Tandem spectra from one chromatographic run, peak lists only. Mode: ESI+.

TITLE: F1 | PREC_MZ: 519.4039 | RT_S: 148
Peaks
171.1014;1
239.1613;14
295.1825;2
303.2283;1
303.2457;1
377.2542;2
459.2167;2
460.2335;2
484.3743;5
501.3727;2
502.3940;2
502.4042;2
517.7966;2
519.4016;100

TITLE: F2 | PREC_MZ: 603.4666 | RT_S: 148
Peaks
321.2103;100
433.1532;3
434.1601;4
603.4655;77

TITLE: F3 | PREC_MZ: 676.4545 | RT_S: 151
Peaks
184.0740;15
435.1756;4
557.1559;3
616.1748;100
676.4548;69

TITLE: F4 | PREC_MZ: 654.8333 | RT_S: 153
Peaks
337.0235;5
393.0862;4
469.1151;3
525.1789;15
526.1859;2
581.2422;51
582.2463;13
637.3040;100
638.3089;39

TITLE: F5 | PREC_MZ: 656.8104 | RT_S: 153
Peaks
393.0888;3
525.1770;7
526.1859;4
527.1868;9
581.2407;29
582.2463;9
583.2478;36
637.3036;80
638.3082;4
639.3086;100
640.3082;8
648.2897;3
654.3273;10
656.8071;24

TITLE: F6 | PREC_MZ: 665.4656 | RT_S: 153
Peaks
100.1120;100
184.0721;90
337.0209;28
581.2333;82
582.2556;73
605.2363;37
605.4354;14
637.2953;84
637.3184;37
638.2878;67
638.3198;55
654.3260;10
654.3441;19
655.3459;37

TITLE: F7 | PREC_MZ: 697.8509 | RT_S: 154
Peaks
100.1129;7
525.1805;6
581.2441;22
582.2438;3
637.3033;83
638.3052;26
659.2862;100
660.2906;4
697.8473;16

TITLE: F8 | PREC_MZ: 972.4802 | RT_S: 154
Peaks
581.2419;13
637.3037;100
638.3071;3
654.3297;32
972.4788;25

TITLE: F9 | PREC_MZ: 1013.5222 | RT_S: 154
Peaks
100.1132;4
581.2423;10
637.3038;94
638.3024;2
654.3284;24
736.4073;100
974.9254;2
1013.5176;36

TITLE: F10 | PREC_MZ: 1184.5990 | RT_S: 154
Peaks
119.0851;2
397.1997;5
411.1825;3
531.2725;100
548.2986;11
637.2989;7
654.3331;2
1184.5959;40

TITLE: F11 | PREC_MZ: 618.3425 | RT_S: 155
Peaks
88.0772;7
88.1135;12
119.0867;10
133.0651;2
263.1248;4
307.1144;2
397.2036;5
411.1807;3
531.2753;48
618.3466;100

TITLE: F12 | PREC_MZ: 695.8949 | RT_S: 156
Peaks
59.0629;4
100.1121;8
525.1807;6
526.1796;4
581.2430;31
582.2441;19
637.3039;100
638.3076;85
654.3342;31
655.3345;25

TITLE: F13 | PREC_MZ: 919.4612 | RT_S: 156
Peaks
119.0853;4
133.0627;2
263.1270;2
397.2069;5
411.1840;4
525.1804;5
531.2762;71
548.2984;8
581.2441;23
582.2612;3
637.3055;100
638.3057;20
654.3297;18
919.4683;2

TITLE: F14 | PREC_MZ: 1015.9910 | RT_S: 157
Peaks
100.1133;3
637.3113;2
638.3057;6
639.3190;3
640.3089;2
659.2867;100
660.2875;3
736.4075;84
737.4205;5
738.4059;4
1015.9999;65

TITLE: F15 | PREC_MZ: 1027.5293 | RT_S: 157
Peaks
100.1114;4
637.3013;7
638.3046;2
659.2640;2
659.2959;7
682.3646;100
683.3646;3
736.4105;88
967.5084;3
967.5502;4
1027.5261;63

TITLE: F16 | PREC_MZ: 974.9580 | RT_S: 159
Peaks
581.2391;12
637.3066;100
638.2994;6
639.2986;9
640.2752;5
640.3196;4
654.3311;26
659.2863;58
660.2888;2
914.6461;2
966.4446;3
974.9635;71

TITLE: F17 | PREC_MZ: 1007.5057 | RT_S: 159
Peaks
369.2984;100
370.3008;84
371.3041;54
637.3066;43
654.3243;17
660.2823;7
724.3866;21
724.4185;5
738.4322;17
887.6744;14
946.4980;7
947.5069;58
947.6243;18
1007.5096;31

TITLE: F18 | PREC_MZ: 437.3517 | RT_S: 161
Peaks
149.0199;22
150.0277;19
256.9586;14
303.1281;24
336.1749;35
336.2114;24
338.2115;36
354.1819;22
375.2552;46
377.2097;53
392.2848;100
419.3560;43
420.2606;100
420.3173;16

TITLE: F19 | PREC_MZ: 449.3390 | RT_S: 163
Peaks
59.0630;100
100.1115;6
239.1458;6
337.2366;5
347.1682;6
350.2232;11
350.3087;19
366.1259;6
366.1772;10
366.2186;8
391.2007;15
413.3272;11
431.3527;26
432.3120;8

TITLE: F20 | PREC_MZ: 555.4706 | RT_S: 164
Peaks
59.0638;14
100.1134;4
328.2054;3
420.1889;4
421.1862;2
451.2060;2
495.1933;1
495.3431;1
511.2751;2
520.4506;1
537.3997;1
538.4050;1
553.6835;1
555.4711;100

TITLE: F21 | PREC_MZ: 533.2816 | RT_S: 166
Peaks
119.0855;26
120.0881;13
121.0937;4
133.0636;5
134.0686;3
236.1547;2
264.1311;3
265.1309;3
398.1954;3
399.2139;4
413.1772;2
413.1955;2
474.2997;2
533.2805;100

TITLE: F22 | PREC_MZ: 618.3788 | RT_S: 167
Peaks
88.0776;17
88.1133;35
119.0860;19
133.0648;5
263.1277;7
307.1163;4
397.2022;12
411.1822;6
531.2740;100

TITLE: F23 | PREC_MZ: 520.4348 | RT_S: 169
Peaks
100.1139;17
104.1086;7
133.0955;6
184.0720;17
223.1676;13
279.2318;16
377.0998;5
383.3039;4
467.3813;15
478.2018;5
485.4008;30
503.2389;5
503.3148;9
503.4030;100

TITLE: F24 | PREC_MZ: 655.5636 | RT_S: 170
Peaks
59.0637;10
526.1853;4
581.2442;3
582.2465;20
638.3072;70
655.5606;100

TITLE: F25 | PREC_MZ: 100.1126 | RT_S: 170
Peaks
53.0424;4
55.0575;100
83.0875;68
100.1141;55

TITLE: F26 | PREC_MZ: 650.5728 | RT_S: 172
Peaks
100.1121;16
184.0741;7
334.1687;3
352.1793;3
370.1895;27
499.3237;4
533.4553;4
551.4608;3
563.4258;2
565.3573;3
590.3783;1
590.4143;6
615.4926;1
650.5693;100

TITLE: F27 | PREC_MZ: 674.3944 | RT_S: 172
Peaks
100.1141;18
377.0967;3
433.1567;26
532.2524;13
532.2744;2
549.0081;2
575.2703;2
575.2961;5
575.3448;3
614.1824;30
614.2485;1
614.4104;3
616.1746;18
674.3969;100

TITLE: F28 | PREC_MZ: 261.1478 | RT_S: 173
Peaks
98.9779;100
99.9801;23
140.0004;20
141.0036;29
141.0391;14
158.9919;29
159.0003;18
159.0336;29
160.0047;16
160.0353;48
178.0605;7
200.0536;8
201.0285;12
201.0644;20

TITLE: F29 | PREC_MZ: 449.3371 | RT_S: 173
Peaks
59.0635;57
100.1096;2
350.2068;6
366.1729;2
366.2093;1
431.3333;8
449.3382;100

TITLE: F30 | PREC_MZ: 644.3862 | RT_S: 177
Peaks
100.1151;3
183.0407;7
229.0016;17
379.1070;9
435.1690;100
459.2798;3
531.2688;2
545.2808;43
644.3829;79

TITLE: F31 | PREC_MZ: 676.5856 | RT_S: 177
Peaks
83.0840;1
100.1124;17
101.1185;1
132.1370;1
184.0690;1
279.2296;1
498.1516;1
557.1593;2
559.4655;2
577.4786;3
616.1761;24
616.4238;4
617.1692;1
676.5845;100

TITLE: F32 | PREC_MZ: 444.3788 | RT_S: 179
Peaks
59.0628;34
100.1146;2
172.9871;3
217.9559;1
297.2747;4
299.1648;3
315.1853;11
324.2440;2
399.2560;12
409.3710;5
416.3541;2
427.2312;4
427.3127;7
444.3807;100

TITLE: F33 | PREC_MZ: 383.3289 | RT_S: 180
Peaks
59.0650;3
81.0713;3
84.0836;2
100.1141;12
101.1152;5
130.9333;3
157.1014;3
172.9481;2
323.2233;26
325.2753;2
365.3120;4
366.1946;2
366.2541;2
383.3307;100

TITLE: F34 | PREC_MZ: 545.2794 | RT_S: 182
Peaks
133.1017;4
165.0360;2
183.0427;17
229.0036;34
379.1122;9
397.1881;2
435.1700;100
545.2812;55

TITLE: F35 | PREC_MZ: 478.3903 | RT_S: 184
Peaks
59.0650;5
88.0767;71
88.1140;90
297.1204;4
323.2310;6
379.3017;4
391.2815;4
437.1975;7
437.3162;5
443.3608;15
460.1772;8
461.3634;6
461.4119;11
478.3857;100

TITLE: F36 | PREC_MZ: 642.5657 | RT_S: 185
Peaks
100.1102;5
165.0882;8
166.1007;5
281.2467;20
299.2622;9
317.2660;12
361.2290;13
362.2356;19
579.5007;7
607.4990;6
625.3148;10
625.4828;9
625.5255;6
642.5641;100

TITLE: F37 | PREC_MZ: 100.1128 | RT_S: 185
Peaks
53.0420;4
55.0576;100
83.0874;69
100.1144;60

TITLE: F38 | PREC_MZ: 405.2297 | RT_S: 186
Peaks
323.2243;55
327.2925;3
341.2235;6
344.9738;5
345.2227;20
364.2520;11
387.2571;6
405.2319;100

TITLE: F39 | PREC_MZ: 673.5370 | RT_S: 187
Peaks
329.2423;100
367.2829;19
389.2617;5
613.5056;6
673.5353;70

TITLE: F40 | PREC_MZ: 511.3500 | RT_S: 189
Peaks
59.0636;16
100.1143;2
184.0731;9
185.0782;3
331.2039;3
451.3172;2
455.1302;5
473.3600;1
511.3506;100

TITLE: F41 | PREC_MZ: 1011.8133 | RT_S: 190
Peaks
309.2107;3
383.2464;2
635.4817;2
653.5026;3
667.5156;100
727.5410;13
951.6320;3
1011.8109;97

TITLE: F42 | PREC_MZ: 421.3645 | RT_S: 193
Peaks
113.0004;6
169.0262;26
257.0002;1
300.9901;1
309.2101;1
314.0084;1
321.1460;1
322.1817;1
326.0413;1
330.1602;1
338.2000;3
339.2045;5
404.2360;3
421.3657;100

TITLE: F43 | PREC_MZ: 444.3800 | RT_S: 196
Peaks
59.0627;37
100.1131;10
277.2113;2
299.1658;4
310.2152;3
315.1776;3
323.2276;5
324.2279;18
345.2198;2
384.2565;4
399.2427;12
427.3028;9
427.3819;2
444.3786;100

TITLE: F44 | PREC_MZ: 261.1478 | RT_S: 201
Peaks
54.9904;5
82.9981;10
98.9762;100
99.9783;15
140.0009;18
141.0070;10
158.9974;16
159.0351;11
159.9994;12
160.0388;16
201.0271;12
201.0600;12
219.1309;13
220.0581;13

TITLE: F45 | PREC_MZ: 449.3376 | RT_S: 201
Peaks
59.0638;57
350.2115;9
350.3435;20
366.1784;4
389.2377;14
432.3293;3
432.3543;1
449.3358;100

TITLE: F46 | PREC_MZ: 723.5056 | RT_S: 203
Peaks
83.0857;1
100.1123;14
184.0784;1
618.1752;1
619.2706;1
661.4437;2
663.2947;2
663.4307;1
663.4587;1
723.5019;100

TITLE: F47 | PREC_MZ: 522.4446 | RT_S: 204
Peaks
100.1115;15
104.1090;8
132.1354;18
184.0764;11
421.2367;5
423.2625;9
462.2213;6
462.3002;6
469.3918;14
487.4116;45
504.4329;6
505.4228;100
505.4502;6
522.4465;60

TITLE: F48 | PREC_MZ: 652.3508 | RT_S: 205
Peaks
88.0804;7
88.1142;14
100.1138;3
634.3668;3
635.3979;6
650.2429;2
652.3465;100

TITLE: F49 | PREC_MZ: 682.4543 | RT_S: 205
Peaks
100.1129;16
119.0879;20
353.1806;39
413.1920;21
429.1834;21
525.2012;53
531.3005;18
578.2885;19
622.4750;19
637.3198;44
637.3391;100
665.3223;47
665.3535;40
682.4484;95

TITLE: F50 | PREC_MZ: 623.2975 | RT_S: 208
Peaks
59.0634;10
59.0788;2
100.1135;4
519.2287;1
545.2829;4
563.2205;2
563.2590;1
563.3026;4
563.3796;1
579.2111;10
606.5062;1
623.3007;100

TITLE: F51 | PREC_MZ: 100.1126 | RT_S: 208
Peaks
53.0425;4
55.0577;100
83.0876;72
100.1140;60

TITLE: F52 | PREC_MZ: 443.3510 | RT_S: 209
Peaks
100.1137;7
109.1006;7
309.2061;16
323.2237;100
328.2830;4
339.0074;21
383.2556;4
408.4000;9
441.8185;19
443.3452;35

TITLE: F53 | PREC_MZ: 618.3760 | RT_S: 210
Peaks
88.0778;5
88.1134;17
119.0864;5
129.0542;2
261.1824;2
500.1714;1
531.2735;26
531.3005;2
559.1586;12
577.1909;10
618.3682;100

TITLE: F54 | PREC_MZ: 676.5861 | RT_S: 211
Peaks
83.0880;1
100.1125;19
279.2349;2
378.3339;2
557.1595;2
557.1781;1
559.4728;2
577.3496;1
616.1813;28
616.4163;1
617.1892;3
632.2186;1
674.4327;1
676.5892;100

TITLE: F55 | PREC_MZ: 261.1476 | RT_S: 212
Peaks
54.9883;4
98.9762;100
99.9804;29
139.9983;25
141.0031;17
142.0361;6
158.9967;18
159.0325;22
159.9986;9
160.0336;30
200.0566;13
201.0560;6
201.0808;12
220.0951;5

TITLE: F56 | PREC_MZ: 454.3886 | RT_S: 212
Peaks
83.0851;2
88.1099;4
100.1125;10
301.1445;4
349.9532;2
355.2218;2
355.2910;2
401.3322;2
401.3457;9
413.2669;100
419.3386;5
419.3571;2
437.3474;4

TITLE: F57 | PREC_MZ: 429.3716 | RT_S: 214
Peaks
88.1145;5
100.1118;7
101.1141;7
102.1295;8
115.0506;3
137.0972;4
163.0735;3
165.0903;78
309.2038;2
369.1173;4
369.2352;8
383.3290;2
412.3895;4
429.3683;100

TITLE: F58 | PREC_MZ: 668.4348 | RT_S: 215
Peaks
100.1124;5
119.0858;3
219.1763;3
353.1894;4
569.3336;5
569.3766;4
595.2933;11
609.4169;2
651.3561;100
668.4328;38

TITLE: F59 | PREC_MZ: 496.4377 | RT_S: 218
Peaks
95.0880;13
100.1120;58
104.1096;27
125.0003;11
184.0734;100
283.1793;63
397.2476;26
414.2709;89
415.3891;15
443.3906;32
478.3267;41
479.3539;12
479.3697;12
479.3910;25

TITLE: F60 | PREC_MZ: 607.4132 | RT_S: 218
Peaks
137.0956;2
165.0904;60
205.1165;2
217.1006;2
429.3716;29
457.2501;2
515.2051;2
518.2145;2
545.2634;4
545.3077;2
547.1351;3
547.1682;3
589.5046;2
607.4117;100

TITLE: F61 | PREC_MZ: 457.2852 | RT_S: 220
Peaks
88.0771;2
289.0927;7
323.2239;52
337.1287;4
337.2285;10
337.2445;15
345.1576;30
397.0609;5
397.2522;13
397.2999;2
401.2246;39
457.2854;100

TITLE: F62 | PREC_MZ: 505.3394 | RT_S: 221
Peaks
59.0630;73
100.1108;3
134.0718;12
447.3749;100
469.3443;40
488.2899;9

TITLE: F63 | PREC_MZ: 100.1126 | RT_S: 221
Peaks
53.0411;4
55.0578;100
83.0876;74
100.1141;62

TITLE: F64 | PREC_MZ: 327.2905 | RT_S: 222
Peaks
88.0746;9
88.1161;12
98.9849;100
100.1152;33
151.0547;10
152.0622;33
153.0650;15
174.9918;76
215.0256;30
233.0323;14
250.9952;85
251.0480;29
310.1863;8
327.2883;51

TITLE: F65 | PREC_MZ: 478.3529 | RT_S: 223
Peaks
88.0770;38
88.1136;100
149.0185;2
478.3516;38

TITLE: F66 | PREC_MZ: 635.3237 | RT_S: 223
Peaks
59.0634;1
163.1143;5
219.1679;2
219.1755;8
223.0527;2
241.2050;1
335.1713;2
467.1350;9
500.1515;2
523.1987;15
579.2205;5
579.2668;23
618.1704;3
635.3295;100

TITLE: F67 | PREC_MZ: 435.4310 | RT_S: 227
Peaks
55.0550;4
83.0843;13
84.0842;13
95.0858;5
100.1141;100
121.1003;4
127.0943;22
198.1296;5
229.0007;8
352.1543;13
352.1932;37
375.2395;7
379.2831;7
417.3661;53

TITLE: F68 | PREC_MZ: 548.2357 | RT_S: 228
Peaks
117.0360;9
133.0128;7
159.0812;8
175.0586;9
175.0779;6
191.0540;5
217.1248;100
266.9946;5
291.1433;25
355.0729;22
531.1954;9
531.2142;21
531.2689;9
548.2428;46

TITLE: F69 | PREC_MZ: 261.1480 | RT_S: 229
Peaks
88.0778;11
98.9753;100
98.9864;13
99.9792;30
100.1100;11
140.0029;25
141.0069;24
158.9952;21
159.0331;28
160.0010;16
160.0369;34
201.0228;13
201.0712;11
220.0536;14

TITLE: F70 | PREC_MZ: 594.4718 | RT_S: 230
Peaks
83.0883;4
100.1119;15
209.1463;3
279.2290;21
279.2413;8
391.3705;4
477.3864;7
487.0552;11
523.4425;4
534.3160;4
541.4644;13
559.4705;61
577.4810;33
594.4666;100

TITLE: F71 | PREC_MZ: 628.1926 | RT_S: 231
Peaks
207.0321;9
223.0623;24
241.0766;5
266.9984;21
281.0502;20
297.0808;10
341.0175;20
355.0692;100
371.1006;96
429.0915;13
445.1213;28
593.1529;4
611.1579;9
628.1904;78

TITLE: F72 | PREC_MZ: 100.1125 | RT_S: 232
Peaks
53.0425;4
55.0582;100
83.0877;78
100.1146;66

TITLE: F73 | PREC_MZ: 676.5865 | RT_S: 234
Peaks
83.0884;2
100.1126;19
184.0721;1
279.2320;9
378.3385;2
557.1829;3
559.4807;1
577.4771;1
577.5031;4
616.1790;41
616.4102;4
616.4350;6
640.4630;1
676.5834;100

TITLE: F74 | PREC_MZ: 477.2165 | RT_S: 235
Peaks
82.9885;2
83.0520;2
117.0108;6
147.0211;11
165.0306;15
183.0419;24
229.0009;67
356.9366;2
379.1048;12
399.0076;2
414.9375;2
417.1574;13
435.1696;100
477.2137;63

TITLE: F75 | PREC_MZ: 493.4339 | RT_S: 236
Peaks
59.0629;33
100.1119;39
101.1149;25
102.1269;100
103.0882;14
103.1301;22
308.1115;10
363.1794;8
364.1774;24
394.3034;7
415.3197;8
420.2351;22
476.3019;42
493.4340;57

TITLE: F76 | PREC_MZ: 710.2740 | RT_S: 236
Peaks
59.0637;2
83.0888;3
100.1131;32
197.0721;1
599.0127;1
611.2798;3
611.2921;1
625.4105;10
650.1281;1
650.1455;5
652.4499;1
666.4055;5
693.3745;3
710.2702;100

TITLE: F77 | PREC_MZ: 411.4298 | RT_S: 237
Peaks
88.1128;7
100.1112;92
101.1131;20
127.0880;8
150.0267;21
151.0271;14
182.0939;17
263.0448;8
310.1763;13
312.3286;25
312.3513;9
355.2339;14
394.2885;20
411.4286;100

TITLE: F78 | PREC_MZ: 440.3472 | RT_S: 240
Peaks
83.0846;2
89.0640;11
100.1110;38
107.0699;4
107.0772;5
214.9687;10
241.1536;5
275.9628;3
303.2899;100
353.1768;7
405.3627;7
423.3250;36
423.4280;7
440.3418;98

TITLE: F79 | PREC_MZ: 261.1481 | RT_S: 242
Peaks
59.0635;6
71.9500;4
98.9756;100
99.9769;54
115.0064;3
134.1009;9
140.0037;30
141.0010;15
158.9958;18
159.0334;42
160.0038;10
160.0363;40
201.0174;7
201.0677;29

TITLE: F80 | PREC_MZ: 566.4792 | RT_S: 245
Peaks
88.0762;3
88.1132;28
161.1322;2
293.2124;3
369.3515;100
419.3538;9
461.3636;7
479.3737;44
549.4506;2

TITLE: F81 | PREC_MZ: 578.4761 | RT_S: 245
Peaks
100.1125;7
153.0555;3
265.1789;4
279.1952;3
293.2109;4
307.2281;4
335.2612;4
391.3229;6
419.3512;24
461.3628;14
479.3730;100
543.4788;8
561.4868;30
578.4786;87

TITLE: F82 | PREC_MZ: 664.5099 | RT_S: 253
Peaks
100.1130;15
335.2328;2
361.2487;2
427.3034;3
565.4041;59
589.2883;2
604.4108;1
619.2952;9
662.3875;1
664.5068;100

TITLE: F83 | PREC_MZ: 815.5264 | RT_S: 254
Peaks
88.0765;21
184.0716;100
425.2168;34
490.3823;34
669.4917;44
719.5397;23
730.4732;52
753.3195;53
753.4009;23
755.3934;59
755.4323;29
755.4738;23
759.3580;29
759.3904;53

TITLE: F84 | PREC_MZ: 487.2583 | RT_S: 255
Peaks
83.0499;3
119.0877;6
133.0639;5
147.0862;1
159.0168;1
159.0305;3
171.1142;10
211.0475;2
211.0608;2
215.0823;8
323.1769;2
339.0334;3
353.1874;39
487.2585;100

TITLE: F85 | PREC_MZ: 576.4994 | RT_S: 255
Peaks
279.2317;21
291.2286;2
305.2463;3
375.3263;3
417.3729;2
523.4487;8
541.4612;20
559.4686;100
576.4957;52

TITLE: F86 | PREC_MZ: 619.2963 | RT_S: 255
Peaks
88.1157;2
589.2759;26
619.2889;100

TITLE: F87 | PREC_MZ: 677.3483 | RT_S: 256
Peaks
558.1519;3
616.1568;4
616.1789;8
617.1780;100
677.3549;10

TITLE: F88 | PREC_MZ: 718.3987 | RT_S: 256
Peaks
100.1133;9
100.1229;2
184.0659;4
184.0773;3
463.3134;10
466.3506;2
616.1813;10
718.3952;100

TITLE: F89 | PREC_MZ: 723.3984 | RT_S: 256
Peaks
59.0629;9
259.9908;2
285.1585;3
599.1439;3
641.2305;2
661.4449;2
663.3675;18
663.3948;3
723.3965;100

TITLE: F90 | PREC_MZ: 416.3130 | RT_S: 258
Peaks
88.0771;29
88.1133;59
100.1138;18
135.0775;35
191.1456;14
193.1198;7
249.1875;11
287.1673;31
343.2237;21
343.2423;8
399.2379;33
399.2549;13
399.3280;24
416.3165;100

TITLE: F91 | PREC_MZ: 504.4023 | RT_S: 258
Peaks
83.0873;5
100.1125;53
149.0148;3
175.1442;2
229.1937;3
324.2265;6
369.3481;34
391.2803;2
421.2457;4
444.2665;2
446.3872;4
469.3427;3
469.3671;3
504.4015;100

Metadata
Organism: Homo sapiens
Study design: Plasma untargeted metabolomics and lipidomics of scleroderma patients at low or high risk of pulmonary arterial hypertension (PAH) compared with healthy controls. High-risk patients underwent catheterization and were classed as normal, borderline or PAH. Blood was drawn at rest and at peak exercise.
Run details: treatment: rest; material: plasma; method: reversed-phase LC-MS, positive mode, QTOF; clinical group: scleroderma, high risk, normal pulmonary pressures
Project: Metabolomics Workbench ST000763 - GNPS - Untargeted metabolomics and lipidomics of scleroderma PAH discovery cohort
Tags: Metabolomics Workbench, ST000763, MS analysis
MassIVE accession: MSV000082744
